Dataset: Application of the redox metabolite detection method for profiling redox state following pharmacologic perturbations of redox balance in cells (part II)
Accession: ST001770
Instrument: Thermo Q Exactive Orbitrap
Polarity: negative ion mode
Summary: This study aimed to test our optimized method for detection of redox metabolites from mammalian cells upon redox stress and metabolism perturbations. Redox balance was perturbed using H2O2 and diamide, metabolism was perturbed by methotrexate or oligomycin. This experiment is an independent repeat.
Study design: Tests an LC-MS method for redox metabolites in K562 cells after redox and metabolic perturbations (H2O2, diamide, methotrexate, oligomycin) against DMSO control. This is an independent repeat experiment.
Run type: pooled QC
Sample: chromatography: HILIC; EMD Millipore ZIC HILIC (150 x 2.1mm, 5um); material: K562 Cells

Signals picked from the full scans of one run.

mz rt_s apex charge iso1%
396.962 598 8.9e4 - -
253.002 598 7.2e4 - -
320.063 598 7.0e4 - -
409.009 600 6.7e4 - -
435.079 601 5.9e5 1 18
446.034 601 5.2e5 1 17
346.056 601 3.6e5 1 14
526.040 601 1.5e5 - -
275.041 601 9.2e4 - -
112.040 601 7.9e4 - -
541.002 601 7.8e4 - -
341.110 601 7.7e4 - -
319.031 601 7.7e4 - -
381.045 601 7.4e4 - -
274.057 601 7.1e4 - -
282.252 601 7.1e4 - -
229.029 601 7.0e4 - -
158.127 601 6.7e4 - -
251.052 601 5.9e4 - -
488.104 602 1.1e5 - -
91.022 603 9.7e5 - -
714.095 603 9.7e5 1 27
429.059 603 2.5e5 1 16
382.043 603 2.4e5 - -
513.088 603 1.1e5 - -
125.047 603 1.0e5 - -
211.002 603 9.9e4 - -
542.108 603 9.5e4 - -
569.128 603 8.3e4 - -
365.049 603 7.2e4 - -
290.968 603 7.1e4 - -
82.030 603 6.8e4 - -
116.983 603 6.6e4 - -
261.150 603 6.0e4 - -
637.061 604 1.5e5 1 22
447.992 604 8.4e4 - -
487.101 605 7.4e5 - -
548.092 605 3.4e5 1 15
259.023 605 3.3e5 - -
166.015 605 1.4e5 - -
122.025 605 1.3e5 - -
502.024 605 1.2e5 - -
164.057 605 1.1e5 - -
449.071 605 1.1e5 - -
256.236 605 9.4e4 - -
387.068 605 9.1e4 - -
170.997 605 8.5e4 - -
288.006 605 7.8e4 - -
185.987 605 7.0e4 - -
275.013 605 6.1e4 - -
403.054 606 1.0e5 - -
698.139 606 7.9e4 - -
88.040 607 1.1e6 - -
632.103 607 9.6e5 1 15
120.981 607 7.1e5 - -
323.029 607 6.6e5 1 11
393.095 607 5.6e5 1 11
130.062 607 5.4e5 - -
289.995 607 5.3e5 - -
298.070 607 5.2e5 1 10
313.045 607 3.4e5 - -
604.132 607 3.4e5 1 18
843.143 607 3.2e5 - -
274.105 607 2.8e5 1 21
211.026 607 2.1e5 - -
176.936 607 1.7e5 - -
815.171 607 1.4e5 - -
501.032 607 1.1e5 - -
102.970 607 1.1e5 - -
231.998 607 9.8e4 - -
197.996 607 9.6e4 - -
415.077 607 8.7e4 - -
241.218 607 8.3e4 - -
377.034 607 8.1e4 2 35
311.977 607 6.9e4 - -
459.011 607 6.1e4 - -
626.116 607 5.8e4 - -
443.048 608 3.2e5 1 9
232.946 608 1.4e5 - -
232.011 609 7.7e5 1 5
80.965 609 2.5e5 - -
817.114 609 2.1e5 - -
755.081 609 1.6e5 - -
186.953 609 1.6e5 - -
494.048 609 1.4e5 - -
654.085 609 1.4e5 1 21
313.129 609 1.3e5 - -
247.976 609 1.1e5 - -
865.123 609 9.4e4 - -
261.038 609 8.9e4 - -
563.071 609 8.9e4 - -
282.038 609 7.4e4 - -
203.068 609 7.1e4 - -
73.030 611 7.0e5 - -
143.108 611 6.7e5 - -
380.027 611 3.5e5 1 22
839.099 611 1.8e5 1 40
248.957 611 1.2e5 - -
484.075 611 1.1e5 - -
151.040 611 9.6e4 - -
591.064 611 9.3e4 - -
243.099 611 7.4e4 - -
121.041 611 6.8e4 - -
465.066 611 6.6e4 - -
110.991 611 6.1e4 - -
265.986 611 5.8e4 - -
322.045 612 1.2e5 - -
91.022 613 1.1e6 - -
338.989 613 1.0e6 1 6
345.023 613 9.7e5 1 9
202.072 613 1.6e5 - -
447.942 613 1.6e5 - -
111.020 613 1.1e5 - -
290.088 613 8.7e4 - -
335.017 613 7.4e4 - -
74.994 613 7.0e4 - -
606.141 613 6.9e4 - -
402.010 613 5.8e4 - -
628.060 615 4.1e5 1 25
377.014 615 3.7e5 1 11
443.035 615 8.4e4 - -
165.041 616 1.1e6 - -
129.056 616 1.1e5 - -
644.026 616 8.2e4 - -
246.968 616 7.4e4 - -
789.146 616 7.0e4 - -
86.025 616 6.6e4 - -
277.928 616 5.9e4 - -
260.024 617 3.4e5 - -
564.965 617 5.9e4 - -
258.039 618 5.2e5 1 4
155.000 618 1.1e5 - -
100.040 618 7.5e4 - -
171.041 618 7.4e4 - -
399.011 618 6.2e4 - -
295.886 619 1.8e5 1 11
386.067 619 1.2e5 - -
253.050 620 6.3e5 - -
148.033 620 5.8e5 - -
382.551 620 2.1e5 - -
866.131 620 9.7e4 1 37
191.028 620 8.7e4 - -
142.999 620 8.5e4 - -
181.014 620 8.0e4 - -
443.014 620 7.7e4 - -
820.088 620 6.3e4 - -
166.044 620 6.2e4 - -
459.906 620 6.2e4 - -
229.083 621 6.4e4 - -
419.069 622 5.6e5 - -
439.050 622 2.1e5 1 15
384.051 622 2.0e5 1 23
147.036 622 7.2e4 - -
374.087 622 6.5e4 - -
405.045 622 6.3e4 1 8
432.559 622 5.9e4 - -
99.009 624 1.0e6 1 5
421.040 624 6.2e5 1 11
239.017 624 4.0e5 1 7
425.004 624 1.3e5 - -
213.002 624 1.1e5 - -
197.996 624 8.1e4 - -
263.097 624 7.7e4 - -
192.973 624 5.9e4 - -
347.041 625 3.1e5 1 12
149.028 626 3.6e5 - -
152.981 626 3.5e5 - -
231.028 626 2.5e5 - -
405.030 626 2.3e5 - -
343.029 626 2.0e5 1 12
489.994 626 1.8e5 1 9
281.028 626 1.4e5 - -
149.034 626 1.2e5 - -
166.996 626 1.1e5 - -
421.025 626 1.0e5 - -
105.038 626 9.0e4 - -
361.039 626 8.8e4 1 19
420.072 626 8.3e4 - -
233.078 626 8.0e4 - -
511.963 626 7.8e4 - -
295.070 626 7.3e4 - -
251.018 626 6.6e4 - -
299.038 626 5.8e4 - -
380.048 628 1.0e5 - -
441.051 628 7.1e4 - -
112.988 629 2.1e5 - -
504.010 629 1.4e5 1 16
130.999 629 1.4e5 - -
155.000 629 7.6e4 - -
140.012 631 3.5e5 - -
437.034 631 2.5e5 1 11
80.965 631 2.3e5 - -
228.997 631 1.8e5 - -
408.048 631 1.8e5 - -
310.979 631 1.7e5 - -
248.978 631 1.6e5 - -
230.968 631 1.1e5 - -
399.043 631 8.8e4 - -
311.982 631 8.2e4 - -
326.974 631 7.9e4 - -
415.037 631 6.0e4 - -
155.108 631 5.9e4 - -
409.044 632 6.7e5 1 14
407.028 632 5.3e5 1 19
425.039 632 4.8e5 1 11
427.054 632 2.6e5 1 12
239.035 632 2.1e5 - -
303.049 632 1.6e5 1 17
406.033 632 1.4e5 - -
424.042 632 1.1e5 - -
390.037 632 1.0e5 - -
408.956 632 9.2e4 - -
426.058 632 7.2e4 - -
288.997 633 1.0e6 1 9
391.033 633 4.2e5 1 17
423.023 633 2.5e5 - -
453.994 633 2.0e5 - -
446.949 633 1.5e5 - -
228.028 633 1.4e5 - -
304.992 633 1.4e5 - -
278.948 633 1.3e5 - -
520.964 633 1.1e5 - -
440.998 633 1.1e5 - -
177.092 633 9.3e4 - -
489.042 633 8.4e4 - -
459.032 633 8.2e4 - -
219.062 633 7.4e4 - -
227.033 633 6.5e4 - -
201.052 633 6.2e4 - -
422.027 633 5.9e4 - -
118.999 633 5.8e4 - -
409.960 634 1.3e5 - -
424.966 634 8.2e4 - -
578.961 634 6.4e4 1 35
595.950 634 6.3e4 - -
343.949 635 6.9e5 1 8
307.008 635 5.0e5 - -
475.991 635 2.1e5 - -
405.983 635 1.8e5 - -
308.005 635 1.4e5 - -
322.045 635 1.2e5 - -
378.013 635 9.4e4 - -
296.895 635 8.8e4 - -
260.089 635 8.1e4 - -
330.871 635 8.0e4 - -
154.981 635 7.2e4 - -
245.007 635 6.9e4 - -
226.018 635 6.5e4 - -
316.870 635 6.2e4 - -
326.005 635 5.7e4 - -
630.822 636 2.1e5 - -
261.027 636 1.3e5 - -
448.912 636 6.5e4 - -
174.947 637 2.8e5 - -
280.036 637 2.3e5 - -
534.805 637 2.3e5 - -
526.824 637 2.2e5 - -
118.952 637 2.1e5 - -
103.004 637 2.0e5 - -
436.829 637 1.7e5 - -
586.856 637 1.6e5 - -
250.972 637 1.1e5 - -
473.082 637 9.8e4 1 39
646.786 637 8.0e4 - -
420.022 637 7.6e4 - -
576.901 637 6.7e4 - -
556.789 637 6.1e4 - -
390.901 639 7.9e5 - -
610.803 639 4.3e5 1 7
412.871 639 2.7e5 1 17
198.918 639 3.1e5 - -
488.878 639 3.1e5 - -
194.937 639 2.8e5 - -
194.956 639 2.7e5 - -
624.804 639 1.8e5 - -
478.923 639 1.4e5 - -
241.012 639 1.3e5 - -
608.838 639 1.1e5 - -
502.952 639 1.1e5 1 37
316.910 639 8.2e4 - -
378.982 639 7.4e4 - -
428.858 639 7.1e4 - -
103.999 639 6.6e4 - -
552.956 639 6.4e4 - -
698.909 639 6.3e4 1 15
842.743 639 5.9e4 - -
161.046 642 8.2e5 - -
532.843 642 4.3e5 - -
510.861 642 3.4e5 - -
294.928 642 2.1e5 - -
96.974 642 1.4e5 - -
454.977 642 1.4e5 - -
573.968 642 1.3e5 - -
632.785 642 9.7e4 - -
96.944 642 8.8e4 - -
414.887 642 8.2e4 - -
319.038 644 5.2e5 - -
133.008 644 3.3e5 - -
133.019 644 3.2e5 - -
230.991 644 2.4e5 - -
80.965 644 2.3e5 - -
112.988 644 1.9e5 - -
246.073 644 1.6e5 - -
398.887 644 1.6e5 - -
476.959 644 1.5e5 - -
428.847 644 1.2e5 - -
308.058 644 1.1e5 - -
145.051 644 1.0e5 - -
163.062 644 9.4e4 - -
276.980 644 8.9e4 - -
574.938 644 8.8e4 - -
382.551 644 7.8e4 - -
332.031 644 7.0e4 - -
393.013 644 7.0e4 - -
397.891 644 6.9e4 - -
380.946 644 6.7e4 - -
671.946 644 6.4e4 - -
267.971 644 6.0e4 - -
269.027 644 6.0e4 - -
374.997 644 5.9e4 - -
223.002 644 5.8e4 - -
434.865 645 2.7e5 - -
319.012 645 2.2e5 1 4
330.880 645 7.7e4 - -
71.014 646 7.0e5 - -
143.108 646 6.6e5 - -
274.025 646 4.4e5 - -
178.940 646 3.5e5 - -
349.023 646 3.4e5 - -
72.993 646 2.3e5 - -
387.118 646 2.2e5 - -
127.004 646 2.2e5 - -
238.012 646 2.1e5 1 17
333.028 646 1.7e5 - -
336.888 646 1.7e5 - -
401.016 646 1.4e5 - -
348.027 646 1.3e5 - -
437.178 646 1.3e5 - -
312.978 646 1.1e5 - -
482.987 646 1.1e5 - -
379.029 646 1.1e5 - -
168.013 646 1.0e5 - -
178.992 646 1.0e5 - -
254.698 646 9.4e4 - -
252.973 646 9.4e4 - -
398.956 646 9.0e4 - -
476.048 646 7.7e4 - -
652.803 646 7.4e4 - -
335.064 646 7.1e4 - -
654.767 646 7.0e4 - -
318.015 646 6.9e4 - -
249.150 646 5.8e4 - -
361.019 647 2.2e5 1 6
314.994 647 1.6e5 - -
290.982 647 1.5e5 - -
423.162 647 1.4e5 1 11
238.977 647 1.1e5 - -
177.004 648 6.0e5 - -
133.020 648 5.8e5 - -
179.050 648 4.6e5 - -
171.139 648 2.8e5 - -
152.989 648 2.5e5 - -
174.017 648 2.4e5 - -
377.013 648 2.3e5 - -
492.943 648 2.0e5 - -
179.046 648 1.8e5 - -
133.021 648 1.8e5 - -
177.041 648 1.7e5 - -
429.021 648 1.3e5 - -
364.946 648 1.2e5 - -
119.017 648 1.0e5 - -
239.060 648 1.0e5 - -
335.990 648 9.7e4 - -
297.153 648 9.6e4 - -
133.054 648 9.5e4 - -
275.014 648 9.0e4 - -
403.557 648 8.9e4 2 48
285.019 648 7.9e4 - -
347.003 648 7.2e4 - -
308.979 648 6.8e4 - -
496.864 648 6.3e4 - -
172.025 648 6.2e4 - -
265.148 648 5.8e4 - -
299.015 649 5.8e5 1 2
334.880 649 5.2e5 - -
273.002 650 6.2e5 - -
125.024 650 5.2e5 - -
141.020 650 4.3e5 - -
359.120 650 3.6e5 - -
201.038 650 3.0e5 - -
421.228 650 2.8e5 - -
397.081 650 2.7e5 - -
321.064 650 2.5e5 - -
236.903 650 2.4e5 - -
159.030 650 2.2e5 - -
351.038 650 2.1e5 - -
193.036 650 2.0e5 - -
409.147 650 2.0e5 - -
226.013 650 1.7e5 - -
367.053 650 1.6e5 - -
